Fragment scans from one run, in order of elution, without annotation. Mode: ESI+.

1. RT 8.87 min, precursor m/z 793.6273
221.173:999 250.178:505 266.173:389 184.074:385 185.075:156 406.296:156 408.312:152 222.180:131 251.182:113 494.559:105 362.298:94 790.624:89 405.308:86 407.333:85

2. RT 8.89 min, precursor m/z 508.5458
508.545:999 256.266:86 492.543:64 284.292:59 286.306:45 139.078:43 138.057:43 81.067:42 102.090:42 141.063:42 105.074:42 254.279:40 485.743:40 494.588:40

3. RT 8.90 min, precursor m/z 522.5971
522.597:999 474.371:180 85.100:111 474.519:111 184.074:107 111.058:99 361.353:98 197.075:95 139.007:93 97.097:90 256.241:90 166.159:86 124.089:83 140.082:83

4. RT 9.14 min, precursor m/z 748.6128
184.073:999 605.548:126 606.551:113 748.622:91 604.534:79 186.073:75 204.086:71 264.267:66 185.076:58 421.287:56 577.524:49 746.591:46 163.152:43 309.155:41

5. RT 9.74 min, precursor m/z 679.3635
621.309:999 509.184:922 565.253:543 279.116:535 271.204:460 643.296:357 335.179:297 215.144:263 223.054:240 566.253:231 453.133:214 278.286:212 510.193:205 216.145:188

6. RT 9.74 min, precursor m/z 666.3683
621.312:999 264.265:473 509.186:443 622.314:386 565.252:232 279.113:201 433.147:201 335.175:171 566.250:135 282.277:132 623.323:132 271.204:126 618.616:106 666.374:106

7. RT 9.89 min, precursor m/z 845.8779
508.545:999 184.073:533 510.559:370 509.551:338 225.137:139 511.564:87 185.076:61 338.345:54 230.140:51 223.167:39 508.651:38 621.308:38 662.617:36 690.649:32

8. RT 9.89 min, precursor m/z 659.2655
509.184:999 659.265:621 335.178:454 326.342:402 565.245:327 271.203:310 279.117:265 453.126:245 621.315:225 121.095:202 322.242:188 510.184:167 320.302:165 321.245:165

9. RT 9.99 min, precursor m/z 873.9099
536.577:999 537.582:442 538.587:163 539.599:69 534.548:63 603.533:59 184.073:53 185.074:44 494.575:40 578.544:36 604.534:35 284.296:35 264.273:34 268.300:34

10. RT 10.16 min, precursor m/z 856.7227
184.072:999 577.520:137 854.674:131 677.659:108 284.001:103 305.978:92 853.700:92 185.076:91 601.518:86 856.722:78 794.607:76 86.098:74 420.802:70 560.258:68

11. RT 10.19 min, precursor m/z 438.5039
438.504:999 86.093:53 132.102:45 93.085:40 97.027:36 101.069:34 215.254:34 93.068:34 95.100:32 361.342:31 139.111:31 84.085:30 212.197:30 270.283:30

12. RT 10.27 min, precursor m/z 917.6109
527.299:999 415.175:867 637.301:799 581.235:779 471.238:623 283.998:485 675.347:441 693.360:439 577.519:374 619.291:366 731.423:366 259.173:358 750.415:353 676.363:322

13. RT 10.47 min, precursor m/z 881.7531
881.751:999 305.976:589 184.075:477 283.998:327 879.699:322 600.527:258 268.009:241 604.542:231 578.523:226 879.744:215 536.503:198 577.525:184 603.523:184 255.231:176

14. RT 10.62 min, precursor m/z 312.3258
312.325:999 148.086:155 294.326:145 126.103:133 95.081:126 268.303:122 171.121:120 202.099:119 270.152:110 96.080:108 102.090:103 179.138:100 107.058:98 151.087:98

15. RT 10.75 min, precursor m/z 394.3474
394.347:999 134.095:422 149.025:190 184.073:128 379.323:127 135.085:114 95.083:113 123.123:108 149.069:108 197.134:108 338.357:106 259.132:101 186.225:100 121.100:94

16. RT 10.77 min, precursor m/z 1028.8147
663.453:999 664.456:438 608.404:200 607.392:154 363.251:151 665.468:148 685.437:144 551.329:137 552.326:129 367.152:126 124.089:113 369.382:112 365.139:107 369.300:104

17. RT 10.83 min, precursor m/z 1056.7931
394.346:999 395.352:225 663.452:151 396.355:95 664.450:84 393.223:63 607.387:58 396.464:58 756.534:55 227.206:54 394.453:48 397.410:48 663.534:48 283.280:47

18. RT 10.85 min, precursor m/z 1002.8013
663.451:999 664.458:625 255.209:402 665.460:287 522.596:285 496.265:239 608.402:231 734.559:211 339.293:208 337.186:203 551.328:196 666.466:196 287.153:191 195.994:180

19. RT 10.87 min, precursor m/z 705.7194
184.072:999 607.391:885 663.453:800 551.328:530 608.392:470 495.265:347 664.456:287 339.292:127 439.215:121 703.537:106 552.325:99 703.626:98 605.535:95 482.532:91

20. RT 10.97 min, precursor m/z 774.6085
184.073:999 494.561:238 185.066:121 510.560:108 186.076:105 264.271:101 772.654:98 86.095:88 661.608:85 772.835:84 286.301:78 774.607:78 631.573:76 495.568:75

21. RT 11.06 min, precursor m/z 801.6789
184.073:999 185.075:153 661.613:102 689.634:85 124.082:62 662.612:58 799.641:58 659.592:56 177.116:54 600.533:52 212.136:51 264.267:47 668.413:44 101.070:43

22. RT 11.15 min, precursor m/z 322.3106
322.312:999 98.058:191 111.069:191 110.059:110 292.197:107 205.157:103 97.051:100 211.179:98 239.107:97 81.067:92 173.108:91 211.150:90 214.098:90 131.078:88

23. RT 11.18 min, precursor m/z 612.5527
612.559:999 283.260:517 433.322:462 103.075:373 492.574:358 495.525:348 355.336:333 308.322:323 311.289:323 609.555:323 149.093:313 292.271:313 295.153:298 311.314:293

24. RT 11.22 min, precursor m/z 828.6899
184.073:999 264.269:548 630.616:319 810.685:254 648.629:173 649.631:165 631.623:147 265.272:137 632.634:135 618.626:123 384.388:121 282.277:112 185.078:93 252.268:85

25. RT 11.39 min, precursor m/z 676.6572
292.299:999 264.269:790 265.274:392 674.659:382 674.601:347 673.635:252 674.615:252 674.724:219 286.306:212 101.072:206 252.266:196 618.513:196 353.021:191 93.051:186

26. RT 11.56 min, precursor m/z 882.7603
882.760:999 880.733:303 577.518:237 184.075:225 879.729:222 494.559:214 599.496:214 698.486:194 604.530:179 149.129:174 339.327:164 97.103:161 60.950:159 283.004:154

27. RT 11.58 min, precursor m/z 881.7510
881.755:999 577.519:341 603.534:270 879.737:263 578.513:256 184.072:245 599.503:242 482.527:225 227.201:202 604.547:195 483.529:193 306.030:177 283.025:171 538.580:171

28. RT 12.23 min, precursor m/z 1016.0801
536.576:999 480.513:948 481.516:580 482.528:473 508.542:284 537.585:275 510.563:165 538.589:145 483.529:140 522.563:91 509.550:90 522.597:83 112.049:77 495.563:72

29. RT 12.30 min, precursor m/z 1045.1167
508.543:999 536.575:789 510.557:399 509.547:274 537.580:241 511.557:201 538.584:186 512.571:101 255.207:80 494.568:78 564.550:70 480.513:66 683.467:62 146.071:61

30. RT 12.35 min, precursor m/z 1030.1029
494.533:999 536.576:847 537.585:318 495.566:300 480.512:260 495.534:253 496.542:142 538.588:102 522.566:99 525.565:90 508.552:82 509.553:82 1027.705:82 734.560:81

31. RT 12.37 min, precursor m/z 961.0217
480.515:999 481.518:394 482.527:280 483.527:119 454.496:63 494.558:44 479.250:33 958.813:32 455.507:31

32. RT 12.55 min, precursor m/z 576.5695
536.575:999 537.578:505 265.273:170 130.158:145 254.282:144 574.513:138 492.551:130 113.138:115 264.266:115 467.668:111 76.038:108 369.428:108 574.605:103 365.249:102

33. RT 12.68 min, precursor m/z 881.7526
881.756:999 879.730:302 184.072:265 577.515:240 466.554:199 878.720:180 879.899:159 819.645:157 342.302:155 579.527:141 604.537:141 508.537:139 878.677:135 291.229:132

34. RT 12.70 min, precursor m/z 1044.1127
536.576:999 508.545:919 509.548:468 537.579:398 510.554:161 538.584:59 511.566:38

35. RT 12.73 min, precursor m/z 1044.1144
508.545:999 536.577:861 509.549:476 537.580:434 538.584:145 510.558:105

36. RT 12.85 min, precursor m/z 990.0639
482.529:999 483.532:619 508.541:466 454.504:351 484.531:329 480.520:239 132.101:180 455.497:180 509.550:172 481.554:122 311.292:115 630.620:105 259.247:101 481.515:93

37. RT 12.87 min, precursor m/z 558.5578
558.563:999 306.282:621 556.582:487 163.106:474 207.117:442 350.005:429 312.300:423 308.301:416 493.457:403 195.134:391 288.295:391 90.976:384 249.132:384 230.146:378

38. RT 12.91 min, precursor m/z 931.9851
424.451:999 508.546:613 509.547:396 425.454:252 536.576:177 510.557:175 427.482:117 410.445:92 560.502:89 101.074:87 392.344:86 427.373:84 628.591:84 372.106:83

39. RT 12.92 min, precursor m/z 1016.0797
508.545:999 509.548:332 510.555:131 482.530:70

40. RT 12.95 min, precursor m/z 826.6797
184.073:999 264.267:567 646.612:363 536.574:332 822.642:195 628.595:192 551.502:154 765.467:153 629.600:151 282.276:140 537.571:129 265.270:125 321.266:125 687.617:120

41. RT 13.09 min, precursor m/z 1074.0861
520.509:999 521.513:421 536.577:402 264.269:207 537.580:149 538.518:107 502.493:65 522.515:53 503.502:51 371.804:44 560.508:43 539.524:42 458.352:42 265.275:41

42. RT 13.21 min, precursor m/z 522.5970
522.597:999 184.069:113 520.576:96 474.518:89 125.003:84 271.328:81 223.887:79 264.283:78 230.161:73 277.109:70 323.063:70 382.321:69 269.300:67 385.929:65

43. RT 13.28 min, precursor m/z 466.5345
466.533:999 184.075:208 184.043:126 124.086:109 257.142:109 437.324:109 358.671:107 162.067:104 207.996:99 379.218:99 230.140:96 225.096:94 167.001:92 211.081:91

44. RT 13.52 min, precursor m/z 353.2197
230.137:999 148.088:236 192.952:193 164.047:180 184.091:159 45.044:150 189.114:150 298.842:144 138.097:141 174.898:139 165.034:137 124.087:135 179.026:135 245.870:135

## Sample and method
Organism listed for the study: Pseudomonas aeruginosa group
Instrument: maXis
Material: sputum culture in artificial CF medium
Setting: pH 8
Dataset: WinCF pH Experiments
